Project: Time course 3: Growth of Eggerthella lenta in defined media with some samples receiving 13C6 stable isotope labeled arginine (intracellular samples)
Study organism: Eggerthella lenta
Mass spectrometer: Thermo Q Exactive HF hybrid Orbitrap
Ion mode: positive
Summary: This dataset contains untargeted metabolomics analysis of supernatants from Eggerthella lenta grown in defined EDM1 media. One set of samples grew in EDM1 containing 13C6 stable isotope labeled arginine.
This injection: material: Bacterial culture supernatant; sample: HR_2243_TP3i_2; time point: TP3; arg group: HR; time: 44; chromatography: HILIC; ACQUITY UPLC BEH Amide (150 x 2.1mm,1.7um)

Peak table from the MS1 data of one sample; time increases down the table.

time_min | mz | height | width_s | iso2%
1.40 | 99.9690 | 1.0e5 | 4 | -
1.40 | 107.0731 | 1.0e5 | 4 | -
1.40 | 449.8146 | 8.0e4 | 20 | -
1.40 | 93.0739 | 7.2e4 | 16 | -
1.40 | 368.7939 | 6.3e4 | 6 | -
1.40 | 177.9801 | 6.1e4 | 12 | -
1.40 | 122.9642 | 5.5e4 | 3 | -
1.40 | 177.9991 | 5.5e4 | 4 | -
1.40 | 194.1736 | 5.1e4 | 3 | -
1.41 | 183.0016 | 9.7e4 | 14 | -
1.41 | 167.0897 | 8.6e4 | 18 | -
1.41 | 144.9922 | 6.6e4 | 13 | -
1.41 | 89.1074 | 6.2e4 | 13 | -
1.41 | 175.0869 | 6.1e4 | 6 | -
1.41 | 146.0273 | 5.7e4 | 9 | -
1.41 | 156.1386 | 5.5e4 | 7 | -
1.42 | 214.1283 | 8.4e4 | 13 | -
1.42 | 178.1595 | 8.1e4 | 15 | -
1.42 | 214.2107 | 5.9e4 | 10 | -
1.43 | 325.2488 | 2.2e5 | 3 | -
1.43 | 228.1601 | 1.0e5 | 2 | -
1.43 | 197.1677 | 8.0e4 | 10 | -
1.44 | 144.9757 | 1.9e5 | 7 | -
1.44 | 141.9886 | 1.2e5 | 3 | -
1.44 | 289.0274 | 1.1e5 | 2 | -
1.44 | 187.9849 | 1.0e5 | 33 | -
1.44 | 144.1385 | 9.8e4 | 23 | -
1.44 | 144.9627 | 8.8e4 | 20 | -
1.44 | 540.7249 | 4.5e4 | 4 | -
1.45 | 138.0916 | 3.2e5 | 7 | -
1.45 | 209.1383 | 2.5e5 | 9 | -
1.45 | 133.9270 | 7.0e4 | 27 | -
1.45 | 446.2964 | 5.8e4 | 3 | -
1.45 | 316.7974 | 5.4e4 | 5 | -
1.45 | 187.1518 | 4.3e4 | 7 | -
1.45 | 182.9760 | 3.0e5 | 18 | -
1.45 | 213.2075 | 8.9e4 | 6 | -
1.45 | 187.9812 | 7.6e4 | 8 | -
1.45 | 174.0551 | 6.3e4 | 3 | -
1.45 | 111.0555 | 6.1e4 | 10 | -
